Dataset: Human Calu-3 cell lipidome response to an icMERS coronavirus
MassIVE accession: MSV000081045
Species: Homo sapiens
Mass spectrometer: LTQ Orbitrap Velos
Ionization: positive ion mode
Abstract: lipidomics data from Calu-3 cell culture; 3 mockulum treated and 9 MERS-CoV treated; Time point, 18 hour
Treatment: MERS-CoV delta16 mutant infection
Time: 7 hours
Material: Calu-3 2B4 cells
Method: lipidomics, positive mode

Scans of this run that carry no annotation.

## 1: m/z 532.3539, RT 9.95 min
393.403	27
431.295	192
487.294	999
514.260	117
515.300	51

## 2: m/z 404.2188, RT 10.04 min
149.127	92
153.996	68
165.112	79
233.136	142
278.168	83
306.081	95
307.136	62
318.252	232
319.175	82
320.184	59
326.248	116
332.168	127
341.116	133
343.919	67
349.223	80
358.943	97
364.776	59
369.263	144
372.165	121
376.219	221
386.296	999
387.305	539

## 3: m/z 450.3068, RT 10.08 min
219.105	32
289.994	29
307.229	37
308.384	69
324.394	30
331.167	34
356.409	47
365.201	56
376.272	52
389.465	69
390.314	104
391.345	58
392.317	999
394.217	337
395.296	72
404.488	53
405.356	90
415.354	28
421.177	42
432.378	311
433.297	142
435.223	31

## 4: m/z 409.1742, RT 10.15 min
140.032	31
157.069	22
235.059	20
242.074	22
268.890	29
271.112	30
279.227	25
287.243	25
309.102	31
321.350	35
324.857	25
349.141	99
351.155	22
363.239	39
365.248	31
367.139	23
369.077	26
373.319	28
374.340	23
391.252	454
392.318	116
409.171	999

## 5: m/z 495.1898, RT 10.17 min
249.283	21
369.184	113
383.188	20
435.437	50
437.322	52
439.176	999
440.232	54
449.400	34
451.183	33
477.449	80
486.575	26

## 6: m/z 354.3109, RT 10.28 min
102.980	865
163.119	54
165.091	63
175.099	999
223.154	50
233.239	136
238.045	88
244.197	59
267.022	153
280.176	94
285.149	158
285.759	59
288.008	52
295.194	117
296.210	112
297.078	60
299.234	87
309.284	52
311.162	59
316.368	74
336.197	673
337.291	739

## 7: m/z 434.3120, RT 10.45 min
164.902	224
215.163	193
280.185	232
321.130	347
322.046	407
323.000	999
324.016	243
324.992	476
332.175	272
349.029	274
350.212	735
371.431	234
375.270	184
376.328	559
377.341	339
389.475	257
390.715	274
392.293	269
399.275	421
402.350	216
416.404	530
417.397	547

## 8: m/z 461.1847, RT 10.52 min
99.976	29
108.929	30
128.953	212
151.133	30
164.922	50
240.200	29
283.871	38
335.737	28
366.297	33
405.122	999
436.708	26
461.184	379

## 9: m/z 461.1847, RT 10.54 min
149.065	23
164.919	58
303.225	26
338.348	41
348.387	55
374.370	22
375.929	20
401.327	60
405.165	999
406.292	141
407.037	26
416.320	45
417.216	24
418.144	20
419.417	23
443.297	166
444.368	84
452.945	33

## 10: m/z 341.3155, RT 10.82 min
128.091	97
137.172	42
149.075	139
154.163	41
182.105	96
210.214	71
219.058	999
239.197	52
240.167	45
251.209	74
269.278	80
277.292	44
278.243	294
281.081	77
282.144	43
283.235	68
293.193	280
294.178	91
299.320	44
305.259	40
323.239	494
324.257	321

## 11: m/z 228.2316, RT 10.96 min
96.080	116
109.078	99
111.120	270
113.958	118
115.039	365
115.956	188
140.081	134
145.179	91
158.943	139
167.014	98
169.123	211
173.011	156
182.142	167
184.061	117
185.055	94
186.144	528
192.243	258
193.156	468
201.149	129
201.936	100
210.163	990
211.113	999

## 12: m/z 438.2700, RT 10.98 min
114.115	57
128.953	124
142.947	168
231.007	55
260.300	65
273.948	58
291.195	87
308.196	271
309.199	760
318.238	296
338.932	82
356.185	107
375.247	445
392.253	95
393.257	999
398.130	57
402.437	62
426.505	62

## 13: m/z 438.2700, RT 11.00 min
318.317	229
392.337	87
393.399	637
420.302	108
421.294	999

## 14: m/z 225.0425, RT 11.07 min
71.076	44
83.054	66
105.067	317
109.068	134
111.147	82
113.102	79
123.143	143
125.141	41
126.982	66
137.103	58
151.132	54
155.128	92
182.096	36
183.144	110
189.218	153
193.086	42
197.223	39
207.222	982
208.174	117
208.989	999
210.050	80
211.081	186

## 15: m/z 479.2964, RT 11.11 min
185.010	159
211.016	103
213.245	76
279.274	101
318.299	999
331.274	101
335.188	103
344.214	88
347.213	145
367.332	347
392.345	944
419.277	297
420.095	77
421.282	218
434.351	155
435.338	86
436.384	121
443.457	119
444.404	96
447.416	119
461.253	981
462.293	608

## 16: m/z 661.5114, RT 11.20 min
474.448	155
522.415	999
549.548	91
587.484	45
614.600	26
643.539	687
644.350	25

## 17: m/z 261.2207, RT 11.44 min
121.028	51
133.012	26
135.034	105
145.078	33
147.047	53
149.078	122
153.098	32
159.072	44
161.075	57
163.099	165
173.077	68
175.105	42
177.132	79
187.098	52
201.155	35
215.233	30
233.186	62
243.192	999
244.002	27

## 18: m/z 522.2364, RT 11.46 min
126.872	73
163.979	76
187.227	75
337.304	476
340.188	83
364.940	116
372.140	93
410.256	110
423.897	73
437.170	178
440.304	146
441.156	80
449.278	999
462.297	245
463.341	156
466.233	112
476.897	113
478.201	125
479.293	86
496.312	137
504.394	922
505.328	447

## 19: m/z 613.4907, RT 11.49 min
318.215	999
356.186	531
357.185	717
358.146	902
359.152	297
368.428	262
374.436	278
466.466	436
481.444	282
494.797	226
527.553	389
528.260	314
553.610	225
555.440	241
558.796	455
566.028	363
568.618	491
569.353	709
581.308	328
595.461	546
596.391	679
606.007	258

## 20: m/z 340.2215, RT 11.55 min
194.048	58
195.155	32
206.079	72
209.058	63
216.128	96
218.139	78
219.083	255
229.094	78
230.198	93
239.984	45
245.295	47
266.209	33
267.331	38
281.339	39
283.055	56
294.272	77
295.192	46
304.373	47
322.210	999
323.141	311
324.886	51
338.221	348

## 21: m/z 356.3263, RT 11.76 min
124.139	55
149.124	136
150.066	97
192.104	62
233.189	117
234.287	80
244.103	72
256.246	130
267.163	121
268.122	93
269.049	61
282.009	85
293.326	98
297.128	53
300.280	122
301.342	84
310.745	117
320.337	77
338.346	999
339.207	73
341.107	62
350.316	79

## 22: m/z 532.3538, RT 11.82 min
319.108	44
375.171	999
431.233	854
487.296	291
532.355	42

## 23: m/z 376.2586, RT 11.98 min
292.274	67
293.199	51
303.315	21
319.065	239
320.098	999
321.127	106
358.363	121
359.350	70

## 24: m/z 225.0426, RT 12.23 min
83.107	65
96.962	42
105.090	109
108.994	104
111.115	39
123.155	305
124.084	48
126.964	110
137.071	116
141.099	49
149.054	55
151.163	94
155.038	38
165.073	155
169.090	76
179.083	422
180.075	39
189.216	88
207.116	999
208.128	416
209.061	220
211.026	52

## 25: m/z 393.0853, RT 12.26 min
123.081	23
149.060	22
163.015	68
164.933	22
207.111	28
208.119	32
239.047	27
251.850	22
307.182	41
308.196	256
309.200	633
337.023	999
374.243	58
375.247	329
376.259	55
393.086	967

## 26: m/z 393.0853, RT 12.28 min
281.276	26
291.242	28
308.242	52
309.181	123
335.168	30
337.085	284
357.201	20
374.238	123
375.244	999
376.265	436

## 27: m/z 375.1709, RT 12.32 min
263.046	253
319.109	999
375.171	968

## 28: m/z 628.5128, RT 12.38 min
140.064	48
474.401	44
489.381	264
490.454	69
515.706	60
516.404	999
517.412	213
531.354	24
610.441	20
611.370	60

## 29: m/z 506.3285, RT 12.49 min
90.864	35
100.012	30
120.981	30
128.953	123
156.839	37
164.919	54
181.021	32
220.072	32
375.171	84
376.174	324
377.177	634
380.739	33
386.871	28
396.085	35
396.373	33
432.238	230
433.240	999
436.346	38
436.393	33
489.303	485

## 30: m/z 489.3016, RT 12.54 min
128.954	71
140.143	61
231.268	40
263.045	78
264.049	86
288.774	39
319.108	145
320.112	449
321.115	477
352.038	38
362.397	40
375.170	88
376.174	522
377.177	999
393.296	42
428.524	41

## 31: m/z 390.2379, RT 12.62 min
223.022	44
306.162	999
307.128	178
362.261	53
390.239	493

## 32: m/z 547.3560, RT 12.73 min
101.914	449
171.076	403
171.105	466
234.856	424
292.191	410
340.957	525
343.385	481
373.126	523
375.170	999
431.234	859
434.681	511

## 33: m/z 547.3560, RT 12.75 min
207.923	32
224.946	25
260.983	21
271.270	35
277.275	21
284.200	26
362.233	63
375.955	26
395.013	34
441.166	21
473.306	31
487.252	999
488.240	85
489.352	43
490.390	20
502.291	58
503.252	29
504.055	50
511.296	39
529.389	69
530.366	151

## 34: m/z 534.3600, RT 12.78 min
128.954	36
170.809	20
192.197	21
194.999	23
375.173	71
376.175	404
376.945	23
377.178	512
431.235	46
432.237	487
433.240	999
488.302	92
489.303	798
513.723	21
534.360	301

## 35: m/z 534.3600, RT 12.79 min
432.301	89
433.267	179
488.439	160
489.372	999

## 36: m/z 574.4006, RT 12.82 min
267.147	156
320.378	147
330.865	147
344.164	204
385.993	146
435.315	334
458.113	161
477.471	283
482.312	168
487.320	999
490.351	450
493.388	172
503.509	172
513.490	234
529.482	164
538.318	162
544.249	179
556.435	513
557.463	812
563.533	462
565.357	173
566.130	177

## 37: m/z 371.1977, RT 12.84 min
128.932	210
147.045	81
195.074	66
239.112	95
241.161	123
249.205	90
259.209	308
265.114	86
268.241	606
268.945	61
287.158	69
311.231	64
313.234	133
315.133	800
325.252	183
326.301	107
329.150	302
336.373	113
339.327	78
353.260	572
354.386	85
355.087	999

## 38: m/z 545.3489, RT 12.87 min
205.020	629
217.089	248
263.079	845
266.176	237
268.097	267
273.190	579
291.355	188
397.474	262
415.389	498
425.367	222
438.375	320
460.310	496
469.369	187
486.370	331
487.399	249
490.277	319
500.319	475
506.059	190
527.452	999
528.477	240
533.523	359
536.953	220

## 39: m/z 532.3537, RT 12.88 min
195.003	21
319.108	24
320.113	38
375.172	486
376.175	999
431.233	258
432.237	982
487.297	40
488.300	399

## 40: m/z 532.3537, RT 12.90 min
431.268	61
432.268	187
487.399	124
488.332	999

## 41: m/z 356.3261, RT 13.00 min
123.093	152
149.091	82
150.098	138
202.086	81
233.170	271
234.168	179
251.233	95
256.124	143
263.290	165
267.188	229
268.115	201
269.171	110
275.031	82
284.189	178
293.307	171
299.344	115
310.325	106
311.337	540
314.267	264
318.318	596
338.265	999
339.256	551

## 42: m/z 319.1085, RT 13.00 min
263.046	999
319.109	654

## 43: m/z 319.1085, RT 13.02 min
263.025	999
301.183	27

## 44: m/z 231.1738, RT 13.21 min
83.100	38
88.087	33
108.995	639
121.093	65
123.107	108
131.150	42
133.019	134
134.982	644
137.040	29
147.015	53
149.063	364
150.087	31
161.029	586
163.150	47
172.202	68
173.150	85
175.033	999
187.171	113
189.175	283
189.994	35
203.086	106
212.924	152

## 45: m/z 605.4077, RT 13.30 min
265.261	94
306.879	24
321.334	52
509.433	45
545.723	23
546.380	186
547.333	999
587.518	41

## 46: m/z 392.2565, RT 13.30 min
207.112	82
224.140	40
290.182	57
306.181	53
307.184	195
308.196	999
374.243	397

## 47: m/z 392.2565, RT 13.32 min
290.151	57
307.158	55
308.163	243
309.071	21
374.241	999

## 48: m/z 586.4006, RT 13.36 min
135.029	107
195.023	309
267.101	118
285.108	106
290.305	139
332.188	126
387.319	429
392.286	203
419.367	137
423.370	110
466.236	124
467.348	158
474.474	137
487.400	438
523.375	140
526.458	320
527.424	284
541.437	110
542.407	200
551.367	212
568.830	494
569.483	999

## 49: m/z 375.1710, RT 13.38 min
263.046	460
319.109	999
375.172	596

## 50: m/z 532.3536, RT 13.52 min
319.108	42
375.171	999
431.234	884
487.296	316
532.354	52

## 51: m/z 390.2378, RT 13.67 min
223.104	46
306.210	999
307.158	185
362.282	54

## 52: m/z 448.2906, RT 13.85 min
288.978	28
290.198	39
390.218	999
404.197	157
430.333	70
431.305	63
432.161	89
439.694	35

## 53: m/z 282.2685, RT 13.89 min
114.026	24
123.011	23
135.131	25
142.145	32
149.174	24
163.064	33
177.054	28
184.127	30
185.182	20
212.176	22
226.187	26
247.222	474
264.308	101
265.216	999
266.187	42

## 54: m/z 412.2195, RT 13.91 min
313.134	82
355.154	318
356.172	999
357.129	104
369.213	117
370.311	22
394.290	36
395.270	21

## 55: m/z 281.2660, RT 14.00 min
137.059	24
149.103	31
149.992	24
151.093	26
163.069	22
171.152	26
179.228	22
180.183	29
185.204	22
207.117	33
211.185	23
222.258	29
223.146	26
225.223	31
245.189	110
246.195	367
247.150	40
263.165	309
264.192	999
265.236	101

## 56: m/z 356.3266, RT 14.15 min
128.953	787
144.927	253
150.061	227
163.042	221
176.105	203
191.108	182
218.087	243
286.009	386
286.843	324
295.283	245
320.256	999

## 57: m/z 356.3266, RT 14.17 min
134.967	58
151.064	60
217.075	95
256.183	87
267.090	78
268.071	286
269.116	129
270.942	121
282.802	124
287.149	86
288.243	146
296.319	147
300.251	148
301.318	104
311.062	225
313.062	139
314.254	89
320.346	999
321.255	132
326.126	99
338.332	839
339.217	283

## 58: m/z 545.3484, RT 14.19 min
207.930	224
295.220	125
304.210	143
349.244	161
361.286	128
398.156	178
414.454	154
417.440	129
441.150	315
446.508	158
482.247	188
484.948	311
487.442	383
493.532	283
501.469	283
502.298	141
509.378	250
513.349	183
518.631	164
527.353	999
528.349	529
537.386	234

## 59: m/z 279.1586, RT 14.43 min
109.147	60
123.031	95
127.093	138
137.027	89
148.983	329
150.979	74
153.096	65
165.195	68
167.099	74
179.147	65
181.151	63
195.190	103
205.063	754
219.273	67
233.238	221
237.175	67
243.243	258
244.298	129
245.149	57
261.204	999
262.180	312
263.285	213

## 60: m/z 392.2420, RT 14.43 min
306.181	165
307.184	511
308.186	999
309.169	22
374.243	49
392.244	643

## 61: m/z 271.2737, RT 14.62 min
128.953	945
201.127	967
230.140	999
253.244	574

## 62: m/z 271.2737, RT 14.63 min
123.118	65
139.042	100
155.129	94
166.059	62
173.101	75
183.101	60
185.081	64
187.229	91
197.122	562
201.202	432
210.007	105
213.997	58
215.974	217
225.256	265
229.136	258
230.008	140
235.293	78
244.229	196
253.230	999
254.283	375
254.937	65
257.281	113

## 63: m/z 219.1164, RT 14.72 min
59.012	22
69.077	21
91.025	999
109.083	44
121.057	123
125.135	42
133.076	79
135.056	180
141.109	566
149.144	170
151.006	38
158.973	41
163.114	258
164.046	46
173.196	62
175.054	31
177.122	106
178.132	88
190.077	24
191.133	81
201.081	486
202.240	39
